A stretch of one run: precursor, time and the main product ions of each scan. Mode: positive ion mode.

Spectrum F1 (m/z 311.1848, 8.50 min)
121.099 ... 0.04
139.112 ... 0.08
167.107 ... 0.45
185.117 ... 0.05
209.117 ... 0.24
237.112 ... 0.13
265.180 ... 1.00
293.175 ... 0.91
311.186 ... 0.16

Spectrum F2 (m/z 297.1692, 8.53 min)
93.070 ... 0.11
109.101 ... 0.10
121.101 ... 0.24
129.055 ... 0.15
149.096 ... 1.00
175.149 ... 0.17
177.128 ... 0.11
205.122 ... 0.13
219.139 ... 0.86
232.928 ... 0.12
247.133 ... 0.28
261.186 ... 0.10
279.159 ... 0.26
279.195 ... 0.13

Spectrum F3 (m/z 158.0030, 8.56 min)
78.997 ... 0.07
97.008 ... 0.48
106.992 ... 0.36
125.003 ... 1.00
148.019 ... 0.04

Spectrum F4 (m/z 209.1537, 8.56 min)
84.960 ... 0.12
91.054 ... 0.33
93.070 ... 0.11
107.086 ... 0.15
131.086 ... 0.43
133.101 ... 1.00
135.081 ... 0.22
149.096 ... 0.37
149.133 ... 0.11
151.112 ... 0.15
153.091 ... 0.13
173.133 ... 0.23
191.143 ... 0.40
209.154 ... 0.50

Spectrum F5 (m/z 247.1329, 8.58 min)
124.087 ... 0.08
155.086 ... 0.06
169.101 ... 0.56
171.080 ... 0.11
183.117 ... 0.29
187.112 ... 0.11
193.101 ... 0.04
211.112 ... 1.00
211.148 ... 0.05
229.122 ... 0.28
229.157 ... 0.04
247.133 ... 0.80

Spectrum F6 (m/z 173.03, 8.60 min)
99.003 ... 0.12
122.019 ... 0.64
132.004 ... 0.19
150.014 ... 1.00

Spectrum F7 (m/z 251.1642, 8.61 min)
105.070 ... 0.38
107.086 ... 0.50
109.065 ... 0.38
109.101 ... 0.84
121.101 ... 0.46
131.086 ... 0.41
133.101 ... 0.68
147.117 ... 0.42
173.133 ... 0.79
175.112 ... 0.53
191.143 ... 0.99
205.159 ... 0.36
233.154 ... 0.84
251.164 ... 1.00

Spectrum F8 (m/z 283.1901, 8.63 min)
99.044 ... 0.29
107.085 ... 0.16
109.101 ... 0.85
111.080 ... 0.26
137.096 ... 0.64
155.107 ... 0.36
173.133 ... 0.17
219.175 ... 0.57
229.159 ... 0.30
237.185 ... 0.52
247.169 ... 1.00
265.144 ... 0.24
265.180 ... 0.60
283.191 ... 0.16

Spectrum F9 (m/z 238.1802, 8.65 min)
79.054 ... 0.09
81.070 ... 0.24
93.070 ... 0.09
107.086 ... 0.10
111.081 ... 0.79
119.086 ... 0.32
135.117 ... 0.10
161.133 ... 0.31
163.112 ... 0.18
164.107 ... 0.16
189.127 ... 0.21
206.154 ... 0.39
221.154 ... 0.09
238.180 ... 1.00

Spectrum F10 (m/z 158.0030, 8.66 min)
78.997 ... 0.07
97.008 ... 0.45
106.992 ... 0.34
125.003 ... 1.00
148.018 ... 0.04

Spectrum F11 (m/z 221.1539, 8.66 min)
93.070 ... 0.07
105.070 ... 0.11
119.086 ... 0.31
121.101 ... 0.67
133.101 ... 0.10
145.101 ... 0.08
159.117 ... 0.06
161.097 ... 0.06
161.133 ... 1.00
163.112 ... 0.28
174.985 ... 0.09
179.143 ... 0.11
203.143 ... 0.23
221.154 ... 0.24

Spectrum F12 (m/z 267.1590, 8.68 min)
107.086 ... 0.34
109.101 ... 0.67
121.101 ... 0.28
123.080 ... 0.70
137.096 ... 0.26
139.075 ... 0.20
151.112 ... 0.25
161.132 ... 0.22
163.112 ... 0.69
203.143 ... 0.36
209.117 ... 0.58
221.154 ... 1.00
249.149 ... 0.91
267.157 ... 0.41

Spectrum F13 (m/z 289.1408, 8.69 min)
90.977 ... 0.12
151.076 ... 0.11
229.158 ... 0.04
245.151 ... 0.97
256.963 ... 0.62
270.978 ... 0.27
271.170 ... 0.14
289.141 ... 1.00

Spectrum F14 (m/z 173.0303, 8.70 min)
99.003 ... 0.10
122.019 ... 0.62
132.004 ... 0.19
150.014 ... 1.00
173.030 ... 0.04

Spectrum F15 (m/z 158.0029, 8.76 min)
78.997 ... 0.06
97.008 ... 0.45
106.992 ... 0.38
125.003 ... 1.00
148.019 ... 0.04

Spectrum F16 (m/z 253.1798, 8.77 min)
109.065 ... 0.37
119.086 ... 0.31
121.101 ... 0.28
123.080 ... 0.30
133.101 ... 0.33
161.096 ... 0.35
161.133 ... 0.54
163.112 ... 0.68
179.143 ... 1.00
189.164 ... 0.27
203.143 ... 0.56
221.154 ... 1.00
235.169 ... 0.28
253.180 ... 0.29

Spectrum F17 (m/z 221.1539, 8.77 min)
93.070 ... 1.00
107.086 ... 0.18
109.101 ... 0.21
119.086 ... 0.21
133.101 ... 0.18
135.117 ... 0.64
161.097 ... 0.19
161.133 ... 0.23
163.112 ... 0.22
174.985 ... 0.32
175.148 ... 0.25
179.143 ... 0.20
203.143 ... 0.36
221.154 ... 0.60

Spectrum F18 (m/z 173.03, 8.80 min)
99.003 ... 0.11
122.019 ... 0.61
132.004 ... 0.19
150.014 ... 1.00
173.030 ... 0.04

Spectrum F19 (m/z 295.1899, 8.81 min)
83.086 ... 0.26
101.023 ... 0.42
123.044 ... 0.28
133.101 ... 0.34
137.060 ... 0.52
165.055 ... 0.50
175.112 ... 0.30
179.107 ... 0.51
183.065 ... 0.39
193.122 ... 1.00
221.118 ... 0.61
239.128 ... 0.55
249.185 ... 0.26
267.196 ... 0.76

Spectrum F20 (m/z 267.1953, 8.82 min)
83.086 ... 0.20
97.101 ... 0.36
101.023 ... 0.75
109.101 ... 0.19
119.086 ... 0.30
123.081 ... 0.22
133.101 ... 0.35
151.112 ... 0.23
169.086 ... 0.16
179.107 ... 0.44
193.123 ... 0.42
197.117 ... 0.21
211.133 ... 0.16
267.195 ... 1.00

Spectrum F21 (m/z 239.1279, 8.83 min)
85.029 ... 0.40
119.086 ... 0.24
123.080 ... 0.35
133.101 ... 0.79
137.060 ... 0.40
147.117 ... 0.32
153.055 ... 1.00
165.055 ... 0.86
175.112 ... 0.42
177.127 ... 0.36
183.065 ... 0.30
193.123 ... 0.53
221.118 ... 0.98
239.127 ... 0.33

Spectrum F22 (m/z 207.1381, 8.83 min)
105.070 ... 0.04
107.085 ... 0.04
119.085 ... 0.05
133.101 ... 0.06
137.060 ... 0.07
137.096 ... 0.05
147.117 ... 0.06
149.097 ... 0.04
149.133 ... 0.07
151.076 ... 0.10
161.133 ... 0.04
165.128 ... 0.07
179.107 ... 0.30
207.138 ... 1.00

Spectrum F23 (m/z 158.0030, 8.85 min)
78.997 ... 0.07
97.008 ... 0.47
106.992 ... 0.37
125.003 ... 1.00
148.018 ... 0.04

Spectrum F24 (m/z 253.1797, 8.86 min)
107.086 ... 0.32
109.065 ... 0.41
119.086 ... 0.38
121.065 ... 0.30
121.101 ... 0.27
133.101 ... 0.28
161.133 ... 0.33
163.112 ... 0.64
175.148 ... 0.26
177.128 ... 0.26
179.143 ... 1.00
203.143 ... 0.38
221.154 ... 0.91
253.180 ... 0.27

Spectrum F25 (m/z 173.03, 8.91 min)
99.003 ... 0.10
122.019 ... 0.63
132.004 ... 0.19
150.014 ... 1.00
173.030 ... 0.04

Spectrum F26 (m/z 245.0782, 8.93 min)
105.034 ... 0.06
149.024 ... 0.83
177.055 ... 0.08
187.035 ... 0.06
203.030 ... 0.04
213.014 ... 0.05
213.050 ... 0.04
229.009 ... 0.21
245.079 ... 1.00

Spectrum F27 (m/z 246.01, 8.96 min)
76.056 ... 0.14
90.075 ... 0.14
149.024 ... 0.32
176.971 ... 0.16
186.100 ... 0.17
197.012 ... 0.80
222.991 ... 0.68
241.003 ... 1.00

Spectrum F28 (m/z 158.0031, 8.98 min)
78.997 ... 0.07
97.008 ... 0.45
106.992 ... 0.37
125.003 ... 1.00
148.019 ... 0.05

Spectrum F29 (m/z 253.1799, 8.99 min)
107.086 ... 0.64
119.085 ... 0.51
121.101 ... 0.51
133.101 ... 0.55
135.081 ... 0.52
137.096 ... 0.55
147.117 ... 0.54
149.133 ... 0.58
175.148 ... 0.44
177.128 ... 0.44
189.164 ... 0.73
217.159 ... 1.00
235.169 ... 0.85
253.180 ... 0.64

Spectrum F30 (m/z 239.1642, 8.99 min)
93.070 ... 0.20
95.086 ... 0.19
109.065 ... 0.20
109.101 ... 1.00
123.080 ... 0.29
133.101 ... 0.23
135.117 ... 0.31
137.060 ... 0.31
137.096 ... 0.85
149.133 ... 0.39
175.149 ... 0.29
193.159 ... 0.30
221.154 ... 0.88
239.165 ... 0.58

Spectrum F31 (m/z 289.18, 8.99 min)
90.977 ... 0.06
109.065 ... 0.07
121.101 ... 0.11
149.060 ... 0.69
149.096 ... 0.08
151.075 ... 0.08
177.092 ... 0.10
189.128 ... 0.12
191.107 ... 0.22
192.114 ... 0.06
207.138 ... 0.06
229.159 ... 0.06
271.169 ... 0.47
289.179 ... 1.00

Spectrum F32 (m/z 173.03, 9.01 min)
99.003 ... 0.10
122.019 ... 0.62
132.004 ... 0.20
150.014 ... 1.00
173.030 ... 0.04

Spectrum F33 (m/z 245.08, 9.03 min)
85.101 ... 0.04
119.076 ... 0.04
119.085 ... 0.06
120.081 ... 0.08
133.101 ... 0.06
143.086 ... 0.06
146.163 ... 0.04
147.081 ... 0.07
199.149 ... 0.05
203.104 ... 0.04
203.144 ... 0.05
227.106 ... 0.08
227.143 ... 0.05
245.079 ... 1.00

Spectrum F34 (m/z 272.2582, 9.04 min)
86.060 ... 0.07
100.076 ... 0.13
231.136 ... 0.06
254.248 ... 1.00
272.258 ... 0.36

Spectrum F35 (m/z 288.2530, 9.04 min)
88.076 ... 0.07
102.055 ... 0.18
106.086 ... 0.16
116.071 ... 0.57
247.130 ... 0.02
270.242 ... 0.02
288.253 ... 1.00

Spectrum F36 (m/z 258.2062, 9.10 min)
81.070 ... 0.08
83.086 ... 0.06
95.086 ... 0.07
97.101 ... 0.05
107.086 ... 0.07
121.101 ... 0.05
163.148 ... 0.20
173.133 ... 0.08
180.175 ... 0.23
181.159 ... 0.10
208.170 ... 0.04
226.181 ... 1.00

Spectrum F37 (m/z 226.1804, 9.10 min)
81.070 ... 0.22
83.086 ... 0.19
84.960 ... 0.09
95.086 ... 0.19
97.101 ... 0.13
107.086 ... 0.17
121.101 ... 0.14
124.112 ... 0.08
162.008 ... 0.16
163.148 ... 0.33
173.133 ... 0.09
180.175 ... 0.75
181.159 ... 0.15
226.180 ... 1.00

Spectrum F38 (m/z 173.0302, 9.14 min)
99.003 ... 0.11
122.019 ... 0.63
132.004 ... 0.20
145.101 ... 0.05
150.014 ... 1.00
173.030 ... 0.04

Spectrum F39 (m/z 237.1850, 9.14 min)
93.070 ... 0.25
95.049 ... 0.60
107.086 ... 0.39
113.060 ... 0.69
121.101 ... 0.29
135.081 ... 0.58
135.117 ... 0.32
145.101 ... 0.26
153.091 ... 1.00
159.117 ... 0.26
161.133 ... 0.23
201.164 ... 0.47
219.175 ... 0.61
237.185 ... 0.32

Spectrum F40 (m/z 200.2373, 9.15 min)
85.101 ... 0.04
88.969 ... 0.07
106.992 ... 0.03
107.951 ... 0.04
114.971 ... 0.05
125.003 ... 0.10
125.961 ... 0.08
128.951 ... 0.39
135.945 ... 0.14
146.961 ... 0.38
153.956 ... 0.10
158.962 ... 0.13
176.971 ... 0.06
200.237 ... 1.00

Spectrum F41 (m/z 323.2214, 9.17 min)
91.054 ... 0.42
93.070 ... 0.37
105.070 ... 0.35
119.086 ... 0.39
121.101 ... 0.63
131.086 ... 0.34
133.101 ... 1.00
135.117 ... 0.42
145.101 ... 0.32
147.117 ... 0.74
171.117 ... 0.33
213.164 ... 0.92
231.175 ... 0.83
323.222 ... 0.58

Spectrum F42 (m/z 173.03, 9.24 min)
99.003 ... 0.11
122.019 ... 0.63
132.004 ... 0.19
149.941 ... 0.09
150.014 ... 1.00
173.030 ... 0.04

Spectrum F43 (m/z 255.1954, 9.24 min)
95.086 ... 0.30
107.086 ... 0.41
109.101 ... 0.71
113.060 ... 0.19
121.101 ... 0.40
135.117 ... 0.25
137.096 ... 0.22
161.133 ... 0.27
177.164 ... 0.36
179.143 ... 0.30
191.180 ... 0.67
209.117 ... 0.17
219.175 ... 0.54
237.185 ... 1.00

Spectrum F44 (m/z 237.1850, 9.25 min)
95.086 ... 0.36
107.086 ... 0.43
109.101 ... 0.58
121.101 ... 0.64
137.096 ... 0.58
159.117 ... 0.72
161.133 ... 0.53
177.128 ... 0.66
177.164 ... 0.54
179.143 ... 0.54
201.164 ... 0.47
209.117 ... 0.44
219.174 ... 0.75
237.185 ... 1.00

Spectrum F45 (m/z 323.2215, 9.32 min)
91.054 ... 0.33
93.070 ... 0.23
105.070 ... 0.31
119.086 ... 0.34
121.101 ... 0.47
131.086 ... 0.30
133.101 ... 1.00
135.117 ... 0.32
145.101 ... 0.30
147.117 ... 0.69
171.117 ... 0.30
213.164 ... 0.93
231.175 ... 0.94
323.221 ... 0.57

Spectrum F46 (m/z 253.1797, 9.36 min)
93.070 ... 0.33
107.086 ... 0.34
119.086 ... 0.22
133.101 ... 0.17
135.117 ... 0.30
139.075 ... 1.00
175.148 ... 0.44
177.127 ... 0.18
189.164 ... 0.36
193.159 ... 0.19
195.138 ... 0.21
207.174 ... 0.28
217.159 ... 0.18
235.169 ... 0.52

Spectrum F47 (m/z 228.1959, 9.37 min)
81.070 ... 0.38
83.086 ... 0.36
95.086 ... 1.00
97.101 ... 0.28
109.101 ... 0.64
119.086 ... 0.21
133.101 ... 0.22
147.117 ... 0.14
163.940 ... 0.27
163.965 ... 0.16
175.148 ... 0.71
181.951 ... 0.22
193.159 ... 0.30
228.198 ... 0.16

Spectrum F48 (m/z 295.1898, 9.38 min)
85.029 ... 0.70
95.085 ... 0.35
101.023 ... 0.26
109.102 ... 0.36
121.101 ... 0.48
123.081 ... 0.49
133.101 ... 0.28
149.133 ... 0.26
175.112 ... 0.39
193.123 ... 0.30
221.118 ... 1.00
239.129 ... 0.33
277.180 ... 0.28
295.189 ... 0.69

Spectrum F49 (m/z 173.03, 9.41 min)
90.903 ... 0.07
99.003 ... 0.12
122.019 ... 0.64
131.930 ... 0.05
132.004 ... 0.19
149.941 ... 0.18
150.014 ... 1.00
173.030 ... 0.05

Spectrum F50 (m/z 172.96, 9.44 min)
90.903 ... 0.09
99.003 ... 0.13
122.019 ... 0.66
131.930 ... 0.07
132.004 ... 0.20
149.941 ... 0.26
150.014 ... 1.00

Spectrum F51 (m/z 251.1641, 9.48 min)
105.070 ... 0.26
107.086 ... 0.36
121.101 ... 0.19
145.101 ... 0.35
147.117 ... 1.00
151.076 ... 0.34
163.112 ... 0.19
163.148 ... 0.73
187.149 ... 0.16
191.143 ... 0.19
193.122 ... 0.21
205.159 ... 0.30
233.154 ... 0.23
251.164 ... 0.73

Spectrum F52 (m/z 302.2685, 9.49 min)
86.060 ... 0.02
102.055 ... 0.23
116.071 ... 0.58
224.238 ... 0.03
284.258 ... 0.03
302.269 ... 1.00

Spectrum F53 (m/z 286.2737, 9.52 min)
86.060 ... 0.06
100.076 ... 0.17
268.263 ... 1.00
286.274 ... 0.34

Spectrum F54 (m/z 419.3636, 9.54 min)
95.086 ... 0.05
105.070 ... 0.71
117.070 ... 0.30
122.096 ... 0.05
131.086 ... 0.38
143.086 ... 0.07
145.101 ... 0.16
187.149 ... 0.07
355.300 ... 0.15
367.300 ... 0.06
384.327 ... 1.00
401.354 ... 0.22

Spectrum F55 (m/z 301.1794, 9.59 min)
81.070 ... 0.02
95.086 ... 0.08
109.101 ... 0.26
117.070 ... 0.04
131.086 ... 0.35
133.065 ... 0.04
143.085 ... 0.04
173.096 ... 0.02
211.148 ... 0.02
241.123 ... 0.03
255.174 ... 0.37
260.171 ... 0.02
283.169 ... 0.02
301.180 ... 1.00

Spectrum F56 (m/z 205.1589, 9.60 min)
97.065 ... 0.20
105.070 ... 0.21
107.086 ... 0.34
113.964 ... 0.55
119.086 ... 0.28
121.101 ... 0.13
131.974 ... 0.32
145.101 ... 0.56
147.117 ... 1.00
159.117 ... 0.16
161.133 ... 0.32
163.148 ... 0.67
187.148 ... 0.42
205.159 ... 0.64

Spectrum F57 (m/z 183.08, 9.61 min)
90.948 ... 0.08
105.034 ... 0.75
113.964 ... 1.00
131.974 ... 0.54
141.959 ... 0.15
154.990 ... 0.06
159.969 ... 0.21
183.081 ... 0.17

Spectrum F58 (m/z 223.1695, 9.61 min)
93.070 ... 0.11
95.086 ... 0.08
97.065 ... 0.10
107.086 ... 0.38
121.101 ... 0.15
135.117 ... 0.09
145.101 ... 0.17
147.117 ... 0.42
149.024 ... 0.12
161.133 ... 0.17
163.148 ... 1.00
187.148 ... 0.27
205.159 ... 0.57
223.169 ... 0.08

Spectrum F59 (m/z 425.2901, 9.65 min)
81.070 ... 0.13
83.049 ... 0.08
93.070 ... 0.09
95.049 ... 0.32
95.086 ... 0.08
109.065 ... 0.10
109.101 ... 1.00
121.101 ... 0.10
123.117 ... 0.10
135.117 ... 0.09
137.060 ... 0.08
155.071 ... 0.29
159.117 ... 0.10
193.159 ... 0.13

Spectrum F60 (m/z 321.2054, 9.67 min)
105.070 ... 0.08
107.086 ... 0.09
109.102 ... 0.12
119.086 ... 0.10
121.101 ... 0.08
123.080 ... 0.09
131.085 ... 0.17
133.101 ... 0.09
145.101 ... 0.20
187.148 ... 0.08
211.148 ... 0.11
229.159 ... 0.16
303.195 ... 0.10
321.204 ... 1.00

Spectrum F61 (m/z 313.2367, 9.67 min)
83.086 ... 0.24
95.086 ... 0.33
107.086 ... 0.15
109.101 ... 1.00
115.075 ... 0.15
121.101 ... 0.14
123.117 ... 0.37
135.117 ... 0.17
137.133 ... 0.16
143.107 ... 0.20
149.133 ... 0.20
151.148 ... 0.22
191.180 ... 0.17
231.211 ... 0.25

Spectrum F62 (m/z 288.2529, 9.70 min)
88.076 ... 0.48
106.086 ... 1.00
227.201 ... 0.21
247.167 ... 0.05
288.254 ... 0.15

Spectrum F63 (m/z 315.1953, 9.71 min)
81.070 ... 0.42
91.054 ... 0.36
93.070 ... 0.48
95.086 ... 0.46
129.070 ... 0.54
131.086 ... 0.41
143.086 ... 0.40
155.070 ... 0.45
171.117 ... 1.00
181.101 ... 0.37
209.133 ... 0.39
251.180 ... 0.96
297.185 ... 0.90
315.195 ... 0.94

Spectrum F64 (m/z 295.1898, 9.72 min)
83.086 ... 0.46
85.029 ... 0.49
107.085 ... 0.37
109.101 ... 0.48
123.081 ... 0.52
133.101 ... 0.44
137.060 ... 0.39
175.112 ... 0.51
193.123 ... 0.99
221.118 ... 1.00
239.127 ... 0.48
263.164 ... 0.61
267.196 ... 0.61
295.191 ... 0.40

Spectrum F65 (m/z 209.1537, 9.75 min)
81.070 ... 0.19
93.070 ... 0.32
95.086 ... 0.25
107.086 ... 1.00
109.101 ... 0.38
121.101 ... 0.32
123.117 ... 0.14
135.117 ... 0.17
139.076 ... 0.12
149.133 ... 0.39
153.091 ... 0.37
163.148 ... 0.82
191.143 ... 0.12
209.154 ... 0.38

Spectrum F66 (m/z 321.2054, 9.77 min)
117.070 ... 0.15
119.086 ... 0.15
123.080 ... 0.18
131.086 ... 0.21
145.101 ... 0.57
169.101 ... 0.20
185.133 ... 0.17
187.149 ... 0.20
201.164 ... 0.16
211.148 ... 0.40
229.159 ... 0.50
261.146 ... 0.22
303.196 ... 0.15
321.205 ... 1.00

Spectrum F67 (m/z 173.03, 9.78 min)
90.903 ... 0.08
99.003 ... 0.11
122.019 ... 0.64
131.930 ... 0.05
132.004 ... 0.18
149.941 ... 0.20
150.014 ... 1.00
173.030 ... 0.06

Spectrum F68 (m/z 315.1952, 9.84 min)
81.070 ... 0.15
93.070 ... 0.15
95.085 ... 0.19
109.101 ... 0.30
121.101 ... 0.12
123.117 ... 0.14
143.086 ... 0.13
145.101 ... 0.19
147.081 ... 0.26
171.117 ... 0.19
251.180 ... 0.18
269.189 ... 0.15
297.184 ... 0.19
315.195 ... 1.00

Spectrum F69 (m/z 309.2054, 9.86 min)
83.086 ... 0.17
115.039 ... 1.00
123.080 ... 0.27
133.101 ... 0.32
137.060 ... 0.35
165.055 ... 0.45
175.112 ... 0.23
179.107 ... 0.32
193.122 ... 0.99
197.081 ... 0.19
221.117 ... 0.57
249.185 ... 0.25
253.144 ... 0.27
281.211 ... 0.62

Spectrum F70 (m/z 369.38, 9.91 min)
324.326 ... 1.00
369.385 ... 0.62

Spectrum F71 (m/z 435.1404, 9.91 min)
97.065 ... 0.06
109.101 ... 0.05
251.126 ... 0.06
339.156 ... 0.05
347.292 ... 0.20
367.066 ... 0.06
369.082 ... 0.07
389.108 ... 0.37
394.115 ... 0.06
399.190 ... 0.05
407.118 ... 0.40
412.124 ... 1.00
417.303 ... 0.05
430.136 ... 0.33

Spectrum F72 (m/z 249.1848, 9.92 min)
95.086 ... 0.08
107.086 ... 0.11
133.101 ... 0.12
147.117 ... 0.10
163.148 ... 0.13
171.117 ... 0.08
173.133 ... 0.09
189.164 ... 0.12
203.180 ... 0.11
207.175 ... 0.09
213.164 ... 0.31
221.191 ... 0.08
231.175 ... 0.20
249.185 ... 1.00

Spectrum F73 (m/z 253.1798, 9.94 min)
95.086 ... 0.09
119.086 ... 0.09
133.101 ... 0.11
141.055 ... 0.44
147.117 ... 0.13
149.133 ... 0.15
175.148 ... 0.13
179.107 ... 0.18
189.164 ... 0.21
197.117 ... 1.00
203.143 ... 0.09
207.175 ... 0.14
221.154 ... 0.12
253.180 ... 0.21

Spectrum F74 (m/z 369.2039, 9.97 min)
324.326 ... 1.00
369.204 ... 0.29

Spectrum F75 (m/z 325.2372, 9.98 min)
95.086 ... 0.19
109.101 ... 0.31
121.101 ... 0.26
123.117 ... 0.14
137.096 ... 0.38
151.148 ... 0.38
161.133 ... 0.14
177.128 ... 0.26
261.221 ... 0.58
279.232 ... 0.39
289.178 ... 0.23
289.216 ... 1.00
307.226 ... 0.35
325.235 ... 0.35

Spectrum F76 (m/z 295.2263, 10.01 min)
81.070 ... 0.23
85.029 ... 0.23
95.086 ... 0.35
107.086 ... 0.22
109.101 ... 0.36
121.101 ... 0.28
123.081 ... 0.28
133.101 ... 0.25
135.116 ... 0.21
137.060 ... 0.39
191.180 ... 0.23
277.180 ... 0.32
277.216 ... 0.92
295.225 ... 1.00

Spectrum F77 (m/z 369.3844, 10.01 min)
324.326 ... 1.00
369.385 ... 0.64

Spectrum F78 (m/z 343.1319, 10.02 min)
95.086 ... 0.02
282.279 ... 0.39
326.306 ... 0.06
343.132 ... 1.00

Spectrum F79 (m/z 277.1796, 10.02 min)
147.044 ... 0.73
165.055 ... 1.00
203.107 ... 0.20
221.118 ... 0.46
259.169 ... 0.05

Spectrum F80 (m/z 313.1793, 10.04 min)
185.096 ... 1.00
197.096 ... 0.11
211.112 ... 0.12
249.165 ... 0.04
267.174 ... 0.09
268.263 ... 0.06
313.179 ... 0.52

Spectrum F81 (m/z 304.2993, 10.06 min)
91.054 ... 0.45
212.238 ... 0.27
304.300 ... 1.00

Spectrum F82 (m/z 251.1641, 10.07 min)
147.117 ... 0.05
149.024 ... 1.00
177.055 ... 0.14
233.154 ... 0.05
251.164 ... 0.17

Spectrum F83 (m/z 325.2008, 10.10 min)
111.044 ... 0.05
153.055 ... 0.08
181.050 ... 0.06
191.107 ... 0.05
209.118 ... 1.00
237.112 ... 0.91
269.138 ... 0.19
293.175 ... 0.08
325.203 ... 0.05

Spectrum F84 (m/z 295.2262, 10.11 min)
83.086 ... 0.07
95.086 ... 0.13
107.086 ... 0.14
109.101 ... 0.45
121.101 ... 0.12
123.117 ... 0.09
135.117 ... 0.08
137.096 ... 0.15
149.133 ... 1.00
201.164 ... 0.13
219.175 ... 0.10
259.205 ... 0.08
277.216 ... 0.14
295.226 ... 0.25

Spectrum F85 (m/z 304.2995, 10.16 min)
91.054 ... 0.41
212.238 ... 0.25
304.300 ... 1.00

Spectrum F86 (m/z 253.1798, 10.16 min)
85.065 ... 1.00
93.070 ... 0.20
95.086 ... 0.13
105.070 ... 0.16
107.086 ... 0.16
121.101 ... 0.13
133.101 ... 0.30
147.117 ... 0.40
149.133 ... 0.49
151.112 ... 0.15
175.148 ... 0.12
189.164 ... 0.76
207.175 ... 0.51
253.179 ... 0.13

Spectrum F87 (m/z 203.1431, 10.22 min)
95.086 ... 0.03
105.070 ... 0.08
111.968 ... 0.12
119.086 ... 0.09
129.979 ... 0.08
133.101 ... 0.08
143.086 ... 0.35
157.102 ... 0.16
159.117 ... 0.06
161.096 ... 0.09
161.133 ... 0.06
175.149 ... 0.03
185.132 ... 0.17
203.143 ... 1.00

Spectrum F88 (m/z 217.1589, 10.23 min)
80.948 ... 0.20
105.070 ... 0.11
119.086 ... 0.12
131.086 ... 0.43
133.101 ... 0.15
145.101 ... 0.39
157.101 ... 0.24
159.117 ... 0.23
171.117 ... 0.08
173.133 ... 0.26
175.113 ... 0.15
175.148 ... 1.00
199.148 ... 0.21
217.160 ... 0.71

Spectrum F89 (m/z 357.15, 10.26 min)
296.295 ... 1.00
357.148 ... 0.46

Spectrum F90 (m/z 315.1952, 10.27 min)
79.054 ... 0.22
93.070 ... 0.29
95.086 ... 0.31
117.070 ... 0.24
129.070 ... 0.27
131.086 ... 0.28
143.085 ... 0.31
155.070 ... 0.22
171.117 ... 0.31
181.101 ... 0.22
187.112 ... 0.33
251.180 ... 0.36
297.184 ... 0.50
315.195 ... 1.00

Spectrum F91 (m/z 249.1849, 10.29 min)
105.070 ... 0.04
119.086 ... 0.04
131.086 ... 0.13
133.101 ... 0.06
145.101 ... 0.04
157.101 ... 0.10
159.117 ... 0.07
173.133 ... 0.08
175.112 ... 0.07
175.148 ... 0.22
199.148 ... 0.10
206.130 ... 0.06
217.159 ... 0.15
249.185 ... 1.00

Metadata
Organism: Pseudo-nitzschia multiseries
Acquired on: Q-Exactive
Material: culture dissolved organic matter
Extract: filtered (DOM)
Title: Pseudonitzschia Metabolomes
